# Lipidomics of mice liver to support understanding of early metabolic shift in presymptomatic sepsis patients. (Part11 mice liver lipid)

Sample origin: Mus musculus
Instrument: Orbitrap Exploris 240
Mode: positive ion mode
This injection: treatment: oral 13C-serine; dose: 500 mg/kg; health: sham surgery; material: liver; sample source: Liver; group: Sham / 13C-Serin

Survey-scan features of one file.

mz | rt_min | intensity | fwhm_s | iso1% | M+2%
202.078 | 3.74 | 4.6e7 | 4 | 10 | -
685.187 | 3.74 | 1.8e7 | 5 | 64 | 50
723.142 | 3.74 | 1.6e7 | 5 | 61 | 52
744.261 | 3.74 | 1.3e7 | 5 | 68 | 60
203.086 | 3.74 | 9.1e6 | 4 | - | -
355.070 | 3.74 | 7.5e6 | 3 | 22 | -
297.083 | 3.74 | 5.6e6 | 3 | - | -
299.062 | 3.74 | 5.6e6 | 4 | - | -
359.028 | 3.74 | 4.1e6 | 3 | - | -
702.213 | 3.75 | 1.4e9 | 5 | 66 | 54
445.120 | 3.75 | 2.2e7 | 4 | 44 | 21
667.177 | 3.75 | 2.1e7 | 4 | 68 | 60
758.276 | 3.75 | 2.1e7 | 5 | 75 | 46
371.101 | 3.75 | 1.5e7 | 5 | 34 | 20
223.064 | 3.75 | 8.1e6 | 5 | - | -
429.089 | 3.75 | 7.7e6 | 3 | 20 | -
315.093 | 3.75 | 7.3e6 | 4 | - | -
703.150 | 3.75 | 6.9e6 | 5 | - | -
708.169 | 3.75 | 5.9e6 | 4 | - | -
709.168 | 3.75 | 4.7e6 | 4 | 48 | -
463.131 | 3.75 | 4.1e6 | 3 | - | -
716.229 | 3.75 | 3.8e6 | 4 | 49 | -
707.169 | 3.76 | 8.0e6 | 5 | - | -
729.226 | 3.76 | 3.2e6 | 5 | - | -
593.158 | 3.77 | 1.3e7 | 5 | 58 | 33
628.194 | 3.77 | 5.7e6 | 6 | 54 | 49
633.150 | 3.77 | 2.7e6 | 4 | - | -
656.226 | 3.79 | 3.4e6 | 4 | - | -
338.342 | 3.92 | 6.1e6 | 4 | 23 | 2
688.162 | 3.94 | 4.6e6 | 5 | 61 | 47
667.176 | 4.11 | 6.2e6 | 5 | 62 | 47
596.223 | 4.15 | 9.0e7 | 4 | 54 | 36
519.139 | 4.15 | 1.2e7 | 4 | 50 | 32
624.255 | 4.16 | 4.4e6 | 4 | 62 | 40
762.180 | 4.35 | 2.0e7 | 7 | 72 | 58
790.212 | 4.38 | 4.3e6 | 7 | 69 | 59
552.197 | 4.45 | 2.5e7 | 5 | 51 | 34
371.101 | 4.45 | 4.2e6 | 5 | 29 | 19
822.481 | 4.49 | 4.2e6 | 5 | 51 | 19
801.552 | 4.49 | 3.8e6 | 5 | 51 | 15
612.163 | 4.55 | 7.3e7 | 5 | 59 | 42
595.137 | 4.56 | 3.4e6 | 5 | 61 | 43
552.197 | 4.72 | 1.1e7 | 4 | 48 | 35
299.062 | 4.74 | 4.1e6 | 5 | - | -
804.264 | 4.75 | 1.2e8 | 4 | 76 | 59
202.078 | 4.75 | 2.7e7 | 4 | 12 | -
741.195 | 4.75 | 1.5e7 | 5 | - | -
445.120 | 4.75 | 5.5e6 | 5 | - | -
355.070 | 4.75 | 5.0e6 | 5 | - | -
203.086 | 4.75 | 4.8e6 | 5 | - | -
790.247 | 4.75 | 4.8e6 | 5 | 76 | 40
803.245 | 4.75 | 4.7e6 | 4 | - | -
371.101 | 4.75 | 4.6e6 | 6 | 41 | 42
776.232 | 4.76 | 1.2e9 | 5 | 73 | 60
742.196 | 4.76 | 1.3e7 | 5 | 66 | 35
797.161 | 4.76 | 1.2e7 | 5 | 66 | 66
781.187 | 4.76 | 5.4e6 | 5 | 78 | 58
778.325 | 4.76 | 4.0e6 | 6 | - | -
359.029 | 4.76 | 2.8e6 | 5 | - | -
832.295 | 4.77 | 2.7e7 | 4 | 73 | 59
818.280 | 4.77 | 1.2e7 | 5 | 73 | 62
670.467 | 4.80 | 6.6e6 | 5 | 46 | -
726.530 | 4.80 | 6.2e6 | 5 | 41 | 16
552.197 | 4.84 | 5.3e6 | 6 | 48 | 31
762.180 | 4.92 | 3.8e7 | 5 | 71 | 56
790.211 | 4.92 | 5.2e6 | 5 | 67 | 57
686.182 | 5.25 | 3.9e6 | 5 | 65 | 47
780.554 | 5.26 | 1.3e7 | 7 | 53 | 17
783.109 | 5.29 | 3.1e6 | 5 | 65 | 65
767.135 | 5.29 | 2.7e6 | 5 | 76 | 53
762.180 | 5.30 | 2.4e7 | 5 | 72 | 59
790.211 | 5.30 | 1.1e7 | 6 | 77 | 61
804.226 | 5.30 | 3.5e6 | 5 | 72 | 62
804.553 | 5.35 | 1.0e7 | 9 | 55 | 18
854.569 | 5.36 | 2.9e6 | 7 | 60 | 23
670.242 | 5.42 | 1.0e8 | 5 | 61 | 44
698.274 | 5.42 | 5.4e6 | 4 | 61 | 45
593.158 | 5.42 | 3.0e6 | 5 | 53 | 42
876.560 | 5.53 | 3.6e6 | 5 | 48 | 17
762.180 | 5.54 | 5.1e6 | 5 | 69 | 57
790.211 | 5.55 | 3.7e6 | 6 | 74 | 56
830.569 | 5.67 | 2.3e7 | 7 | 57 | 20
762.507 | 5.71 | 4.5e6 | 6 | 55 | 18
780.554 | 5.73 | 1.2e7 | 7 | 51 | 16
686.182 | 5.75 | 4.5e7 | 6 | 65 | 50
730.538 | 5.75 | 8.0e6 | 7 | 48 | 14
742.245 | 5.75 | 3.7e6 | 6 | 68 | 53
804.554 | 5.78 | 5.0e6 | 7 | 63 | -
912.197 | 5.82 | 4.5e6 | 7 | 85 | 76
626.216 | 5.87 | 3.5e7 | 5 | 61 | 43
762.180 | 5.96 | 5.3e6 | 6 | 69 | 58
756.554 | 5.97 | 4.3e7 | 14 | 49 | 15
788.522 | 6.07 | 4.9e6 | 7 | 52 | 20
806.569 | 6.08 | 3.9e7 | 7 | 55 | 17
702.214 | 6.08 | 6.4e6 | 6 | 66 | 44
780.553 | 6.09 | 1.3e7 | 7 | 56 | 18
685.187 | 6.09 | 3.2e6 | 6 | 69 | 70
738.507 | 6.13 | 3.6e6 | 7 | 48 | -
871.180 | 6.14 | 8.0e6 | 7 | 88 | 73
355.070 | 6.14 | 3.4e6 | 6 | 39 | -
851.166 | 6.14 | 3.3e6 | 7 | 76 | 35
850.251 | 6.15 | 8.5e8 | 6 | 81 | 68
906.314 | 6.15 | 2.3e7 | 5 | 82 | 74
892.299 | 6.15 | 1.2e7 | 6 | 68 | 58
815.214 | 6.15 | 7.2e6 | 6 | - | -
816.213 | 6.15 | 6.9e6 | 5 | 77 | 34
851.360 | 6.15 | 4.6e6 | 7 | 70 | 36
203.086 | 6.15 | 3.8e6 | 6 | - | -
864.266 | 6.15 | 2.8e6 | 5 | 82 | 47
299.062 | 6.15 | 2.8e6 | 6 | - | -
878.282 | 6.16 | 4.7e7 | 6 | - | -
879.283 | 6.16 | 4.2e7 | 6 | 84 | 48
202.078 | 6.16 | 1.7e7 | 6 | 13 | -
877.262 | 6.16 | 3.4e6 | 6 | - | -
851.335 | 6.16 | 3.1e6 | 7 | - | -
626.215 | 6.25 | 7.7e6 | 6 | 57 | 38
730.245 | 6.28 | 1.4e7 | 6 | 62 | 47
702.214 | 6.29 | 2.6e7 | 6 | 65 | 48
685.187 | 6.29 | 6.3e6 | 6 | - | -
595.137 | 6.29 | 5.5e6 | 6 | 57 | 38
723.143 | 6.29 | 4.5e6 | 6 | 63 | 53
686.188 | 6.30 | 4.8e6 | 6 | 71 | 28
744.260 | 6.30 | 3.7e6 | 7 | 66 | 49
782.569 | 6.32 | 9.4e7 | 7 | 51 | 16
698.499 | 6.34 | 4.9e6 | 6 | 46 | 12
754.562 | 6.34 | 3.7e6 | 6 | 58 | -
804.551 | 6.34 | 3.0e6 | 7 | 52 | -
836.199 | 6.35 | 3.9e6 | 6 | 78 | 67
626.216 | 6.48 | 4.7e6 | 10 | 57 | 41
723.143 | 6.53 | 1.2e7 | 7 | 62 | 63
595.137 | 6.54 | 1.9e7 | 7 | 53 | 39
667.176 | 6.54 | 9.6e6 | 7 | 61 | 47
685.187 | 6.54 | 5.0e6 | 7 | - | -
758.276 | 6.54 | 3.3e6 | 6 | 64 | 55
702.213 | 6.55 | 1.0e8 | 7 | 68 | 51
744.260 | 6.55 | 1.1e7 | 8 | 67 | 48
686.187 | 6.55 | 3.7e6 | 7 | - | -
687.185 | 6.55 | 2.9e6 | 6 | 43 | 21
730.245 | 6.56 | 3.6e7 | 8 | 67 | 49
707.169 | 6.56 | 1.4e7 | 8 | 66 | 51
756.554 | 6.61 | 8.0e7 | 7 | 48 | 14
744.554 | 6.63 | 1.8e7 | 7 | 50 | 15
369.352 | 6.64 | 5.0e6 | 9 | 33 | 5
764.521 | 6.66 | 4.0e6 | 15 | 49 | 22
703.575 | 6.69 | 3.6e7 | 8 | 47 | 17
829.554 | 6.75 | 2.2e7 | 10 | 36 | -
740.522 | 6.77 | 8.1e6 | 6 | 51 | 15
817.558 | 6.77 | 4.4e6 | 6 | 61 | -
829.054 | 6.77 | 3.1e6 | 9 | 28 | -
202.078 | 6.78 | 1.5e7 | 9 | 13 | -
825.543 | 6.78 | 4.7e6 | 7 | 108 | -
806.569 | 6.79 | 1.9e9 | 7 | 56 | 19
890.522 | 6.79 | 3.9e6 | 8 | 60 | -
1220.339 | 6.79 | 3.9e6 | 6 | 131 | -
203.086 | 6.79 | 2.9e6 | 9 | - | -
844.525 | 6.80 | 1.1e7 | 10 | 55 | 26
818.059 | 6.80 | 3.0e6 | 7 | 88 | -
1254.832 | 6.80 | 3.0e6 | 8 | 116 | -
828.551 | 6.81 | 3.9e7 | 10 | - | -
770.570 | 6.84 | 4.4e6 | 10 | 47 | -
738.647 | 6.98 | 3.9e6 | 8 | 42 | 14
854.567 | 6.99 | 3.5e6 | 8 | 66 | 21
832.585 | 7.00 | 7.7e7 | 8 | 62 | 22
836.544 | 7.01 | 6.6e6 | 7 | 61 | 30
772.292 | 7.15 | 4.2e6 | 7 | 65 | 50
744.260 | 7.16 | 8.5e7 | 7 | 69 | 53
732.554 | 7.21 | 3.0e7 | 9 | 46 | 13
792.553 | 7.21 | 2.9e6 | 5 | - | -
536.165 | 7.22 | 6.2e6 | 7 | 50 | 38
909.546 | 7.22 | 3.7e6 | 5 | 44 | 17
904.591 | 7.25 | 7.8e7 | 8 | 60 | 18
887.564 | 7.25 | 1.9e7 | 7 | 59 | 20
627.535 | 7.25 | 1.4e7 | 7 | 49 | -
930.608 | 7.25 | 3.4e6 | 6 | 62 | -
782.569 | 7.30 | 2.0e9 | 8 | 51 | 16
764.522 | 7.30 | 4.8e8 | 7 | 52 | 18
202.078 | 7.30 | 2.1e7 | 8 | 14 | -
858.598 | 7.31 | 2.9e6 | 8 | 69 | -
203.086 | 7.32 | 4.4e6 | 8 | - | -
786.505 | 7.34 | 6.7e6 | 11 | 50 | -
804.551 | 7.37 | 2.7e7 | 13 | 51 | -
820.524 | 7.37 | 7.1e6 | 13 | 52 | 23
830.567 | 7.48 | 8.6e6 | 9 | 58 | -
880.262 | 7.48 | 5.7e6 | 6 | 84 | 76
908.294 | 7.48 | 4.0e6 | 6 | 89 | 68
760.201 | 7.50 | 2.2e7 | 7 | - | -
852.230 | 7.50 | 2.0e7 | 6 | 79 | 69
761.202 | 7.50 | 1.7e7 | 6 | 73 | 37
817.193 | 7.50 | 3.1e6 | 6 | - | -
808.585 | 7.51 | 1.9e8 | 12 | 55 | 18
820.584 | 7.52 | 5.2e6 | 8 | 49 | 21
790.538 | 7.53 | 1.0e8 | 8 | 52 | 20
812.545 | 7.53 | 1.2e7 | 8 | 58 | 32
815.554 | 7.56 | 3.0e6 | 8 | - | -
769.556 | 7.57 | 5.1e6 | 9 | 63 | -
203.086 | 7.57 | 4.4e6 | 8 | - | -
202.078 | 7.58 | 2.1e7 | 8 | 9 | -
758.569 | 7.59 | 2.7e9 | 9 | 49 | 15
759.538 | 7.59 | 2.2e7 | 5 | - | -
770.061 | 7.61 | 4.6e6 | 10 | 39 | -
834.596 | 7.61 | 3.8e6 | 12 | 65 | -
1149.841 | 7.61 | 2.8e6 | 9 | 69 | -
777.540 | 7.63 | 6.0e6 | 8 | 77 | -
1148.337 | 7.64 | 4.5e6 | 8 | 123 | -
781.055 | 7.64 | 3.7e6 | 9 | - | -
842.521 | 7.64 | 3.4e6 | 12 | 57 | -
1159.831 | 7.64 | 3.0e6 | 7 | 108 | -
780.551 | 7.65 | 4.1e7 | 14 | 47 | -
776.232 | 7.65 | 1.8e7 | 9 | 77 | 60
741.194 | 7.65 | 1.1e7 | 8 | 72 | 74
796.525 | 7.65 | 9.9e6 | 14 | 45 | 20
804.263 | 7.70 | 3.7e6 | 8 | 73 | 60
700.234 | 7.81 | 3.4e7 | 8 | 65 | 51
820.585 | 7.85 | 1.0e7 | 8 | 57 | 19
784.585 | 7.86 | 2.6e8 | 9 | 52 | 16
740.522 | 7.86 | 1.0e8 | 8 | 50 | 17
806.567 | 7.86 | 1.8e7 | 9 | 54 | -
762.504 | 7.86 | 4.8e6 | 9 | 46 | -
822.541 | 7.86 | 4.0e6 | 9 | 61 | 25
834.600 | 7.86 | 3.9e6 | 8 | 54 | 19
952.301 | 8.02 | 3.3e7 | 9 | 90 | 81
945.199 | 8.02 | 4.4e6 | 9 | 87 | 84
924.270 | 8.03 | 5.5e8 | 8 | 89 | 80
966.316 | 8.03 | 7.9e6 | 9 | 90 | 75
202.078 | 8.03 | 7.6e6 | 10 | 12 | -
925.149 | 8.03 | 3.7e6 | 8 | 88 | 51
891.233 | 8.03 | 2.8e6 | 7 | 70 | 18
980.333 | 8.04 | 1.8e7 | 9 | 96 | 79
925.392 | 8.04 | 3.4e6 | 9 | 92 | 45
925.173 | 8.04 | 3.1e6 | 9 | 92 | 53
889.233 | 8.04 | 2.9e6 | 9 | - | -
890.234 | 8.04 | 2.7e6 | 9 | - | -
850.251 | 8.05 | 8.6e6 | 9 | 72 | 60
743.174 | 8.05 | 3.3e6 | 9 | 76 | 52
788.519 | 8.08 | 3.5e6 | 10 | 45 | -
766.538 | 8.09 | 5.2e7 | 10 | 49 | 16
796.585 | 8.11 | 4.0e6 | 9 | 50 | 19
880.261 | 8.14 | 1.2e7 | 10 | 83 | -
753.613 | 8.15 | 3.7e7 | 9 | 44 | 11
852.230 | 8.16 | 2.1e7 | 9 | 81 | 68
908.293 | 8.16 | 9.5e6 | 9 | 80 | 71
894.277 | 8.16 | 4.6e6 | 9 | 81 | 67
857.185 | 8.16 | 3.5e6 | 9 | - | -
858.185 | 8.16 | 3.1e6 | 9 | 84 | 44
873.160 | 8.16 | 3.0e6 | 9 | 71 | 72
808.585 | 8.18 | 1.1e7 | 11 | 52 | -
810.599 | 8.18 | 5.6e6 | 9 | 54 | 16
911.292 | 8.18 | 3.3e6 | 9 | - | -
817.193 | 8.18 | 3.0e6 | 8 | 70 | 62
716.522 | 8.19 | 4.0e7 | 9 | 47 | 16
806.567 | 8.20 | 6.4e6 | 9 | 53 | -
784.585 | 8.21 | 9.0e7 | 9 | 52 | 16
746.570 | 8.22 | 3.2e6 | 9 | 46 | 15
776.233 | 8.27 | 3.6e6 | 9 | 68 | 59
748.528 | 8.28 | 3.1e6 | 9 | 49 | 16
611.465 | 8.42 | 4.2e6 | 8 | - | -
606.509 | 8.44 | 4.1e6 | 8 | 42 | 12
742.538 | 8.46 | 1.7e7 | 9 | 48 | 15
796.585 | 8.46 | 7.1e6 | 9 | 54 | 16
627.439 | 8.46 | 3.7e6 | 8 | - | -
772.585 | 8.46 | 3.2e6 | 11 | 53 | 16
772.585 | 8.81 | 7.0e6 | 12 | 51 | 15
632.525 | 8.92 | 8.5e6 | 9 | 45 | 11
637.480 | 8.94 | 6.1e6 | 9 | 42 | 11
653.454 | 8.94 | 5.0e6 | 9 | 42 | 14
660.557 | 8.94 | 3.1e6 | 9 | 46 | 13
724.527 | 8.97 | 4.6e6 | 10 | 46 | 13
810.601 | 8.99 | 4.5e6 | 10 | 53 | 16
834.600 | 9.04 | 1.8e8 | 9 | 59 | 21
856.582 | 9.05 | 9.5e6 | 8 | 58 | 22
754.538 | 9.08 | 3.0e6 | 9 | 48 | -
734.569 | 9.14 | 2.8e7 | 11 | 46 | 13
637.480 | 9.20 | 3.2e6 | 10 | 43 | 11
632.525 | 9.21 | 4.5e6 | 9 | 45 | 12
810.601 | 9.37 | 3.0e6 | 11 | 49 | 19
710.572 | 9.42 | 4.2e6 | 10 | 50 | 13
682.541 | 9.44 | 1.0e7 | 10 | 51 | 14
703.470 | 9.44 | 6.4e6 | 10 | 49 | 20
760.585 | 9.47 | 2.9e8 | 10 | 50 | 15
687.496 | 9.47 | 7.0e6 | 10 | 49 | 14
798.541 | 9.47 | 3.3e6 | 8 | 49 | 24
782.567 | 9.48 | 1.5e7 | 9 | 51 | 18
818.279 | 9.50 | 5.9e7 | 9 | 76 | 63
846.310 | 9.51 | 3.0e6 | 9 | 86 | 71
926.251 | 9.53 | 3.0e6 | 12 | 79 | 72
610.184 | 9.54 | 1.0e7 | 9 | 57 | 41
538.519 | 9.65 | 1.0e7 | 8 | 40 | 15
560.501 | 9.65 | 6.6e6 | 7 | 42 | 15
520.509 | 9.65 | 6.4e6 | 8 | 42 | 13
832.582 | 9.70 | 2.5e7 | 11 | 57 | 22
848.556 | 9.70 | 7.2e6 | 10 | - | -
810.600 | 9.72 | 6.0e8 | 9 | 54 | 17
792.554 | 9.72 | 1.4e8 | 9 | 54 | 20
814.536 | 9.73 | 5.0e6 | 10 | 54 | 21
202.078 | 9.74 | 5.9e6 | 10 | 11 | -
786.601 | 9.75 | 3.7e7 | 12 | 53 | 16
795.564 | 9.75 | 7.7e6 | 9 | 26 | 6
810.520 | 9.75 | 3.0e6 | 8 | - | -
849.560 | 9.76 | 3.7e6 | 11 | - | -
837.218 | 9.79 | 3.3e6 | 9 | 55 | 24
894.186 | 9.82 | 2.8e7 | 9 | 84 | 75
836.616 | 9.82 | 1.3e7 | 10 | 52 | 17
834.220 | 9.82 | 1.1e7 | 8 | 71 | 63
922.218 | 9.86 | 7.8e6 | 8 | 90 | 75
824.556 | 10.12 | 6.5e6 | 9 | - | -
202.078 | 10.12 | 4.0e6 | 11 | - | -
808.582 | 10.13 | 2.6e7 | 10 | 50 | -
786.600 | 10.14 | 5.1e8 | 10 | 51 | 16
984.236 | 10.15 | 6.1e6 | 10 | 95 | 85
825.559 | 10.15 | 3.3e6 | 9 | - | -
658.540 | 10.21 | 6.2e6 | 10 | 45 | 11
679.470 | 10.22 | 3.3e6 | 9 | - | -
663.496 | 10.23 | 4.6e6 | 9 | 48 | 13
613.480 | 10.25 | 1.1e7 | 24 | 40 | 11
629.454 | 10.25 | 7.9e6 | 25 | - | -
636.556 | 10.25 | 4.1e6 | 9 | 45 | 11
1044.203 | 10.27 | 5.3e6 | 11 | 102 | 94
774.253 | 10.38 | 2.0e7 | 10 | 73 | 60
862.251 | 10.40 | 9.0e6 | 11 | 83 | 71
876.267 | 10.40 | 3.1e6 | 9 | 79 | 72
817.193 | 10.43 | 5.6e6 | 9 | 76 | 84
834.220 | 10.44 | 6.7e7 | 10 | 80 | 67
630.458 | 10.44 | 3.8e6 | 24 | 32 | -
848.616 | 10.44 | 2.9e6 | 10 | 62 | 24
771.563 | 10.46 | 1.2e7 | 10 | 22 | 5
689.512 | 10.46 | 2.8e6 | 11 | 50 | 16
608.525 | 10.47 | 1.8e7 | 10 | 44 | 13
1054.351 | 10.47 | 1.5e7 | 11 | 92 | 89
684.556 | 10.47 | 5.5e6 | 8 | 56 | -
1058.350 | 10.47 | 5.2e6 | 10 | 38 | -
998.289 | 10.48 | 3.5e8 | 11 | 94 | 88
1041.336 | 10.48 | 4.5e6 | 12 | - | -
768.554 | 10.49 | 2.7e8 | 10 | 51 | 18
790.536 | 10.49 | 1.0e7 | 12 | 50 | 18
706.495 | 10.49 | 4.1e6 | 9 | 52 | -
1026.320 | 10.50 | 2.3e7 | 10 | 94 | 90
202.078 | 10.50 | 8.2e6 | 12 | 14 | -
736.543 | 10.51 | 7.1e7 | 10 | 50 | -
1057.351 | 10.51 | 8.4e6 | 11 | - | -
1040.335 | 10.51 | 4.6e6 | 12 | - | -
1042.337 | 10.51 | 4.3e6 | 12 | - | -
764.575 | 10.51 | 3.7e6 | 9 | 51 | -
806.505 | 10.51 | 2.9e6 | 12 | - | -
663.454 | 10.53 | 3.9e7 | 9 | 49 | 12
680.480 | 10.53 | 2.6e7 | 10 | 47 | 11
738.549 | 10.55 | 9.5e6 | 10 | - | -
708.512 | 10.56 | 2.6e7 | 10 | 45 | 12
722.527 | 10.56 | 1.1e7 | 11 | 56 | -
685.436 | 10.57 | 4.8e6 | 10 | 48 | 12
701.410 | 10.57 | 3.3e6 | 10 | 56 | 19
794.569 | 10.59 | 4.5e6 | 11 | 54 | 19
984.237 | 10.69 | 4.5e6 | 11 | 91 | 88
634.541 | 10.88 | 9.2e7 | 9 | 44 | 11
639.496 | 10.88 | 5.0e7 | 10 | 43 | 11
676.588 | 10.88 | 1.0e7 | 10 | 48 | 12
834.220 | 10.88 | 4.7e6 | 10 | 78 | 60
617.514 | 10.88 | 3.1e6 | 9 | 49 | 14
655.470 | 10.89 | 2.6e7 | 12 | 44 | 16
1256.003 | 10.89 | 5.7e6 | 9 | 85 | 39
690.603 | 10.89 | 3.4e6 | 9 | 47 | 11
662.572 | 10.90 | 3.0e7 | 9 | 46 | 12
744.554 | 10.91 | 3.1e7 | 10 | 49 | 15
812.616 | 10.93 | 1.9e7 | 11 | 52 | 15
834.220 | 11.39 | 1.5e7 | 11 | 81 | 67
658.541 | 11.57 | 7.8e6 | 11 | 47 | -
663.496 | 11.58 | 5.5e6 | 11 | 47 | -
679.470 | 11.58 | 4.0e6 | 11 | 50 | 19
686.572 | 11.58 | 2.9e6 | 9 | 52 | 16
684.556 | 11.86 | 3.3e6 | 14 | 49 | -
984.237 | 12.10 | 3.2e6 | 13 | 98 | 89
684.203 | 12.27 | 8.2e6 | 11 | 67 | 52
892.298 | 12.53 | 3.7e7 | 11 | 83 | 73
789.620 | 12.54 | 5.1e6 | 16 | 29 | -
788.616 | 12.59 | 9.9e6 | 16 | - | -
908.238 | 12.64 | 4.1e6 | 11 | 80 | 74
660.556 | 12.75 | 3.0e6 | 14 | 46 | -
984.237 | 13.06 | 1.0e7 | 8 | 93 | 81
666.603 | 13.10 | 3.3e6 | 5 | 61 | 12
610.540 | 13.11 | 1.6e8 | 5 | 43 | 10
615.496 | 13.11 | 6.8e7 | 6 | 42 | 10
638.572 | 13.11 | 2.3e7 | 6 | 43 | 11
631.470 | 13.11 | 2.1e7 | 6 | 44 | 14
1208.002 | 13.11 | 1.4e7 | 5 | 85 | 37
652.588 | 13.11 | 1.2e7 | 5 | 49 | 12
313.274 | 13.11 | 4.8e6 | 5 | 20 | -
593.514 | 13.11 | 3.8e6 | 5 | 39 | 10
575.503 | 13.12 | 6.6e6 | 5 | 47 | 9
774.253 | 13.13 | 2.2e7 | 5 | 76 | 63
667.176 | 13.13 | 7.2e6 | 5 | - | -
757.226 | 13.13 | 5.5e6 | 5 | 69 | 56
668.177 | 13.13 | 5.1e6 | 5 | - | -
669.175 | 13.13 | 4.2e6 | 4 | 37 | 21
1095.236 | 13.18 | 3.6e6 | 4 | 50 | -
1099.321 | 13.18 | 3.0e6 | 4 | - | -
1093.237 | 13.18 | 2.9e6 | 5 | 83 | -
1072.308 | 13.19 | 7.1e8 | 4 | 102 | 100
1128.370 | 13.19 | 4.1e7 | 5 | 104 | 95
1100.337 | 13.19 | 2.8e7 | 4 | 96 | 102
202.078 | 13.19 | 2.3e7 | 5 | 10 | -
1114.353 | 13.19 | 1.1e7 | 4 | 105 | 99
